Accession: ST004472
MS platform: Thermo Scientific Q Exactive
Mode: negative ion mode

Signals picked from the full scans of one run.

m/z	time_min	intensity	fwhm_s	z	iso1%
121.004	3.78	5.0e4	188	-	-
200.119	3.81	5.3e4	232	-	-
197.056	3.81	2.0e4	16	-	-
133.077	3.83	2.7e4	219	-	-
165.894	3.83	1.8e4	35	-	-
389.537	3.85	4.1e4	2	-	-
276.977	3.85	2.5e4	18	-	-
417.592	3.85	2.4e4	4	-	-
119.058	3.85	2.1e4	19	-	-
214.135	3.86	1.6e4	35	-	-
107.025	3.87	2.4e4	245	-	-
266.078	3.88	1.7e4	16	-	-
191.107	3.89	6.8e4	62	-	-
147.092	3.89	1.7e4	37	-	-
389.538	3.91	3.9e4	4	1	26
145.048	3.91	3.7e4	40	-	-
417.596	3.91	2.5e4	4	-	-
164.021	3.92	2.3e4	40	-	-
276.931	3.92	2.3e4	39	-	-
157.023	3.92	2.0e4	45	-	-
198.954	3.93	3.0e4	35	-	-
138.987	3.94	1.7e4	42	-	-
213.015	3.95	4.3e4	66	-	-
258.920	3.95	2.8e4	48	-	-
197.097	3.95	2.6e4	51	-	-
166.014	3.95	1.0e5	212	-	-
163.896	3.95	1.8e4	37	-	-
623.572	3.95	1.8e4	34	-	-
161.108	3.96	5.2e4	66	-	-
118.975	3.96	2.0e4	11	-	-
158.061	3.96	1.8e4	35	-	-
389.531	3.99	3.6e4	3	-	-
136.016	3.99	2.6e4	34	-	-
417.589	3.99	2.2e4	3	-	-
389.040	4.00	3.5e4	4	-	-
417.044	4.00	2.1e4	4	-	-
389.535	4.02	4.1e4	2	1	24
241.056	4.02	3.8e4	38	-	-
95.010	4.02	2.8e4	19	-	-
417.593	4.02	2.5e4	2	-	-
339.927	4.02	2.3e4	39	-	-
223.134	4.02	1.7e4	38	-	-
234.149	4.03	2.3e4	40	-	-
371.065	4.03	2.2e4	18	-	-
165.022	4.03	1.9e4	41	-	-
232.924	4.03	1.6e4	12	-	-
225.025	4.04	2.2e4	23	-	-
491.358	4.04	2.1e4	20	-	-
205.159	4.05	5.8e4	49	-	-
297.047	4.05	6.5e4	24	-	-
314.077	4.05	3.6e4	29	-	-
224.027	4.05	2.7e4	24	-	-
389.541	4.06	3.6e4	3	-	-
91.022	4.06	3.5e4	23	-	-
121.073	4.06	2.6e4	4	-	-
417.600	4.06	2.2e4	2	-	-
95.011	4.06	2.0e4	2	-	-
100.946	4.06	1.5e4	28	-	-
106.041	4.07	5.0e4	2	-	-
393.277	4.08	9.6e4	16	-	-
315.075	4.08	2.9e4	15	-	-
189.900	4.08	1.8e4	19	-	-
389.041	4.09	3.6e4	4	-	-
463.327	4.09	1.1e5	8	-	-
235.121	4.09	5.4e4	37	1	16
327.181	4.11	7.1e4	16	1	22
162.940	4.11	5.8e4	25	-	-
365.246	4.11	1.2e5	17	1	21
240.059	4.11	3.7e4	10	-	-
120.986	4.11	3.1e4	21	-	-
274.181	4.11	2.7e4	26	-	-
277.144	4.11	2.5e4	20	-	-
417.046	4.11	2.2e4	4	-	-
230.024	4.12	1.1e5	27	-	-
464.330	4.12	3.0e4	8	-	-
395.274	4.12	3.0e4	23	-	-
339.199	4.12	2.3e4	21	-	-
394.280	4.12	2.3e4	15	-	-
390.176	4.12	2.1e4	12	-	-
316.035	4.13	4.7e4	25	-	-
346.259	4.13	4.4e4	21	-	-
163.112	4.13	3.8e4	32	-	-
290.176	4.13	3.5e4	22	-	-
389.534	4.13	3.1e4	4	-	-
248.080	4.14	3.8e4	30	-	-
417.591	4.15	1.9e4	8	-	-
190.051	4.15	4.6e4	20	-	-
189.004	4.16	1.5e4	9	-	-
156.066	4.17	6.1e4	15	-	-
210.150	4.17	2.7e4	30	-	-
132.045	4.17	6.3e4	49	-	-
112.015	4.17	5.6e4	57	-	-
124.984	4.18	1.2e5	26	-	-
168.030	4.18	4.3e4	49	-	-
209.165	4.18	1.8e4	14	-	-
196.025	4.19	8.3e4	42	-	-
155.021	4.19	2.1e4	14	-	-
292.053	4.20	3.6e4	11	-	-
120.045	4.20	2.3e4	29	-	-
126.859	4.20	2.2e4	15	-	-
147.982	4.20	1.9e4	13	-	-
241.039	4.21	2.2e4	23	-	-
229.057	4.21	2.0e4	10	-	-
389.530	4.21	1.7e4	4	-	-
131.035	4.21	1.6e4	19	-	-
164.071	4.21	4.6e4	16	-	-
253.040	4.22	8.1e4	32	-	-
103.981	4.22	4.9e4	23	-	-
254.150	4.22	3.1e4	15	-	-
352.212	4.23	1.2e5	34	-	-
389.538	4.23	2.3e4	5	-	-
367.357	4.23	4.4e4	6	-	-
301.217	4.23	3.9e4	10	-	-
283.006	4.23	1.8e4	9	-	-
381.373	4.23	1.6e4	6	-	-
228.044	4.24	1.3e5	25	-	-
142.051	4.24	1.0e5	12	-	-
339.327	4.24	4.3e4	7	-	-
139.033	4.24	2.1e4	13	-	-
395.388	4.24	1.6e4	8	-	-
325.311	4.24	4.1e4	8	-	-
337.310	4.24	3.8e4	7	-	-
353.342	4.24	2.1e4	5	-	-
227.032	4.24	1.7e4	7	-	-
195.041	4.25	1.2e5	27	-	-
183.037	4.25	7.3e4	23	-	-
355.187	4.25	3.2e4	37	-	-
148.051	4.25	2.8e4	21	-	-
239.128	4.25	2.7e4	72	-	-
303.232	4.25	2.3e4	12	-	-
154.014	4.25	1.8e4	40	-	-
191.009	4.25	1.7e4	38	-	-
147.028	4.25	1.7e4	42	-	-
167.046	4.26	7.0e4	17	-	-
298.942	4.26	2.9e4	10	-	-
126.950	4.26	2.2e4	46	-	-
181.025	4.26	1.7e4	29	-	-
293.011	4.26	6.4e4	3	-	-
289.025	4.26	3.6e4	13	-	-
95.976	4.27	4.7e4	23	-	-
297.280	4.27	4.4e4	6	-	-
641.572	4.27	4.0e4	6	-	-
357.149	4.27	3.5e4	10	-	-
304.085	4.27	2.2e4	21	-	-
372.166	4.27	2.2e4	8	-	-
84.028	4.27	2.0e4	23	-	-
279.029	4.28	1.0e5	13	-	-
191.057	4.28	7.9e4	69	-	-
421.298	4.28	6.0e4	7	-	-
365.267	4.28	5.7e4	6	-	-
78.986	4.28	4.8e4	19	-	-
299.026	4.28	4.8e4	14	-	-
567.535	4.28	3.5e4	5	-	-
115.007	4.28	3.1e4	266	-	-
162.030	4.28	1.8e4	15	-	-
139.051	4.28	6.7e4	31	-	-
192.041	4.28	6.5e4	25	-	-
118.992	4.28	5.3e4	31	-	-
329.270	4.28	4.9e4	6	-	-
325.184	4.28	4.7e4	24	-	-
377.236	4.28	4.2e4	5	-	-
261.018	4.28	3.4e4	21	-	-
403.288	4.28	3.1e4	5	-	-
267.232	4.28	3.0e4	7	-	-
221.082	4.28	3.0e4	8	-	-
294.040	4.28	2.8e4	12	-	-
229.144	4.28	2.2e4	2	-	-
275.027	4.28	1.8e4	14	-	-
155.082	4.29	1.2e5	13	-	-
331.267	4.29	4.2e4	15	-	-
353.217	4.29	3.9e4	11	-	-
311.168	4.29	3.7e4	24	-	-
189.030	4.29	3.6e4	206	-	-
209.067	4.29	3.5e4	15	-	-
265.148	4.29	3.2e4	24	-	-
277.033	4.29	2.5e4	24	-	-
292.192	4.29	2.1e4	22	-	-
197.020	4.29	1.8e4	59	-	-
393.240	4.29	1.7e4	3	-	-
279.233	4.29	1.2e5	6	-	-
189.067	4.29	1.0e5	10	-	-
613.540	4.29	9.3e4	6	1	43
539.503	4.29	6.6e4	4	1	45
137.940	4.29	6.3e4	23	-	-
343.285	4.29	5.3e4	4	1	32
392.290	4.29	4.3e4	14	-	-
180.030	4.29	2.7e4	20	-	-
194.093	4.29	2.5e4	64	-	-
365.235	4.29	2.3e4	4	-	-
326.012	4.29	2.0e4	23	-	-
422.301	4.29	1.9e4	4	-	-
488.239	4.29	1.7e4	5	-	-
311.001	4.30	8.5e4	37	-	-
585.509	4.30	7.2e4	6	1	44
269.088	4.30	4.4e4	16	-	-
358.176	4.30	3.2e4	7	-	-
140.986	4.30	2.8e4	40	-	-
123.020	4.30	2.4e4	41	-	-
183.077	4.30	2.4e4	17	-	-
394.126	4.30	2.3e4	4	-	-
231.943	4.30	2.2e4	9	-	-
425.363	4.30	2.2e4	5	-	-
213.051	4.30	2.1e4	4	-	-
609.340	4.30	2.1e4	3	-	-
352.158	4.30	2.0e4	3	-	-
319.241	4.30	1.9e4	2	-	-
160.026	4.30	1.6e4	4	-	-
378.153	4.30	1.1e5	6	1	20
315.253	4.30	9.4e4	6	1	26
167.061	4.30	8.3e4	7	-	-
393.266	4.30	8.2e4	4	-	-
337.235	4.30	7.8e4	6	-	-
431.210	4.30	7.2e4	7	1	32
511.472	4.30	6.0e4	4	1	36
122.036	4.30	3.4e4	148	-	-
256.107	4.30	3.2e4	4	-	-
168.041	4.30	2.5e4	22	-	-
201.034	4.30	2.1e4	11	-	-
284.115	4.30	2.1e4	3	-	-
231.008	4.30	2.0e4	18	-	-
207.139	4.30	1.8e4	7	-	-
375.099	4.31	4.2e4	6	-	-
272.045	4.31	3.2e4	28	-	-
203.049	4.31	3.0e4	14	-	-
173.118	4.31	2.9e4	15	-	-
190.025	4.31	2.8e4	12	-	-
103.003	4.31	2.8e4	5	-	-
82.041	4.31	2.3e4	15	-	-
309.004	4.31	1.8e4	4	-	-
137.966	4.31	1.7e4	4	-	-
253.217	4.32	1.2e5	6	-	-
375.257	4.32	5.7e4	6	-	-
149.035	4.32	5.3e4	32	-	-
377.158	4.32	4.9e4	7	-	-
123.971	4.32	2.9e4	33	-	-
218.024	4.32	2.6e4	6	-	-
303.996	4.32	2.3e4	42	-	-
231.044	4.32	4.7e4	12	-	-
301.238	4.32	4.2e4	7	-	-
373.101	4.32	4.0e4	7	-	-
280.236	4.32	2.7e4	6	-	-
134.987	4.32	2.7e4	44	-	-
127.026	4.32	2.6e4	28	-	-
115.999	4.32	2.5e4	12	-	-
126.859	4.32	2.3e4	19	-	-
351.134	4.33	9.9e4	6	1	20
375.178	4.33	7.4e4	7	-	-
368.207	4.33	6.0e4	5	-	-
277.013	4.33	4.4e4	23	-	-
314.115	4.33	4.2e4	7	-	-
283.421	4.33	3.4e4	2	-	-
296.184	4.33	3.2e4	7	-	-
387.177	4.33	3.1e4	6	-	-
195.060	4.33	2.9e4	31	-	-
138.970	4.33	2.9e4	67	-	-
182.020	4.33	2.6e4	9	-	-
193.073	4.33	2.5e4	14	-	-
179.071	4.33	2.2e4	42	-	-
240.056	4.33	2.2e4	10	-	-
295.085	4.33	2.2e4	7	-	-
234.059	4.33	2.1e4	4	-	-
155.046	4.33	1.6e4	2	-	-
159.056	4.33	6.1e4	6	-	-
397.332	4.33	3.1e4	6	-	-
369.300	4.33	3.0e4	6	-	-
383.316	4.33	3.0e4	6	-	-
209.097	4.33	2.9e4	7	-	-
111.025	4.33	2.7e4	271	-	-
328.168	4.33	2.3e4	22	-	-
277.067	4.33	2.3e4	23	-	-
324.181	4.34	8.3e4	7	-	-
211.036	4.34	6.1e4	32	-	-
236.165	4.34	5.2e4	5	-	-
96.977	4.34	4.4e4	2	-	-
112.004	4.34	4.1e4	24	-	-
323.189	4.34	3.8e4	5	-	-
357.937	4.34	3.4e4	24	-	-
192.115	4.34	3.1e4	7	-	-
150.019	4.34	2.6e4	20	-	-
166.098	4.34	2.4e4	4	-	-
125.950	4.34	2.0e4	4	-	-
197.154	4.34	2.0e4	6	-	-
117.928	4.34	1.9e4	38	-	-
121.972	4.34	1.9e4	43	-	-
141.067	4.34	1.0e5	13	-	-
177.059	4.34	9.6e4	7	-	-
253.123	4.34	8.0e4	5	-	-
378.191	4.34	5.1e4	5	-	-
235.133	4.34	4.6e4	7	-	-
160.040	4.34	4.1e4	8	-	-
137.010	4.34	4.1e4	221	-	-
84.009	4.34	3.9e4	8	-	-
226.119	4.34	3.4e4	7	-	-
157.061	4.34	3.1e4	12	-	-
341.269	4.34	3.0e4	7	-	-
80.965	4.34	2.7e4	207	-	-
225.186	4.34	2.5e4	6	-	-
273.034	4.34	2.5e4	2	-	-
337.204	4.34	2.1e4	5	-	-
421.088	4.34	2.1e4	6	-	-
125.035	4.35	1.2e5	49	-	-
167.020	4.35	1.1e5	7	-	-
255.099	4.35	7.8e4	2	-	-
225.045	4.35	6.0e4	14	-	-
191.074	4.35	3.9e4	8	-	-
177.092	4.35	2.9e4	15	-	-
288.040	4.35	2.9e4	5	-	-
219.008	4.35	2.8e4	29	-	-
256.051	4.35	2.0e4	10	-	-
140.046	4.35	1.9e4	3	-	-
181.025	4.35	1.7e4	3	-	-
162.030	4.35	1.6e4	2	-	-
106.041	4.36	1.1e5	6	-	-
98.949	4.36	4.7e4	49	-	-
167.071	4.36	3.5e4	27	-	-
295.158	4.36	3.2e4	4	-	-
313.181	4.36	3.2e4	4	-	-
183.139	4.36	2.5e4	9	-	-
126.019	4.36	2.4e4	23	-	-
96.960	4.36	1.3e5	8	-	-
308.186	4.36	3.8e4	7	-	-
251.132	4.36	2.9e4	5	-	-
139.999	4.36	2.8e4	24	-	-
207.081	4.36	2.6e4	2	-	-
400.198	4.36	2.4e4	3	-	-
396.348	4.36	2.4e4	44	-	-
186.077	4.36	1.7e4	3	-	-
155.035	4.36	1.6e4	3	-	-
253.087	4.37	3.4e4	5	-	-
257.175	4.37	2.2e4	2	-	-
227.103	4.37	2.1e4	6	-	-
260.034	4.37	4.1e4	6	-	-
163.040	4.37	2.4e4	4	-	-
138.982	4.37	2.2e4	5	-	-
147.092	4.37	1.6e4	1	-	-
241.181	4.38	4.0e4	5	-	-
295.227	4.38	3.7e4	6	-	-
207.052	4.38	1.7e4	46	-	-
299.259	4.39	8.2e4	5	-	-
253.144	4.39	8.2e4	5	-	-
212.104	4.39	5.7e4	5	-	-
209.154	4.39	5.5e4	7	-	-
145.087	4.39	4.8e4	8	-	-
120.986	4.39	4.2e4	7	-	-
374.172	4.39	4.0e4	5	-	-
213.076	4.39	3.8e4	7	-	-
153.030	4.39	3.0e4	15	-	-
169.123	4.39	2.9e4	8	-	-
227.092	4.39	2.8e4	5	-	-
299.131	4.39	2.2e4	4	-	-
195.052	4.39	1.8e4	3	-	-
243.160	4.39	1.7e4	2	-	-
149.060	4.39	8.4e4	5	-	-
177.040	4.39	7.2e4	4	-	-
213.149	4.39	7.0e4	5	-	-
164.035	4.39	6.9e4	30	-	-
131.071	4.39	6.4e4	8	-	-
210.052	4.39	5.4e4	26	-	-
97.965	4.39	4.3e4	9	-	-
155.107	4.39	3.6e4	8	-	-
227.165	4.39	3.5e4	5	-	-
130.957	4.39	3.4e4	5	-	-
187.097	4.39	3.1e4	13	-	-
213.088	4.39	2.8e4	7	-	-
311.222	4.39	2.8e4	5	-	-
229.108	4.39	2.7e4	5	-	-
135.920	4.39	2.5e4	13	-	-
243.123	4.39	2.5e4	4	-	-
245.103	4.39	2.5e4	6	-	-
121.040	4.39	2.4e4	174	-	-
217.108	4.39	2.4e4	7	-	-
241.144	4.39	2.4e4	4	-	-
313.238	4.39	2.3e4	7	-	-
436.173	4.39	2.3e4	3	-	-
271.158	4.39	2.2e4	2	-	-
159.102	4.39	2.2e4	11	-	-
464.178	4.39	2.2e4	4	-	-
151.087	4.39	2.1e4	4	-	-
259.118	4.39	2.0e4	6	-	-
202.038	4.39	2.0e4	15	-	-
165.055	4.40	1.2e5	5	-	-
173.004	4.40	1.2e5	6	-	-
271.228	4.40	1.1e5	5	1	19
97.040	4.40	8.2e4	25	-	-
88.004	4.40	6.0e4	24	-	-
185.081	4.40	5.8e4	9	-	-
217.042	4.40	5.5e4	3	-	-
437.159	4.40	5.2e4	4	-	-
156.018	4.40	4.5e4	8	-	-
99.020	4.40	4.2e4	10	-	-
163.015	4.40	4.0e4	10	-	-
121.072	4.40	3.9e4	7	-	-
175.001	4.40	3.9e4	7	-	-
243.027	4.40	3.1e4	2	-	-
249.018	4.40	3.0e4	8	-	-
401.183	4.40	2.8e4	5	-	-
113.061	4.40	2.8e4	15	-	-
165.030	4.40	2.7e4	33	-	-
116.004	4.40	2.7e4	2	-	-
285.207	4.40	2.5e4	6	-	-
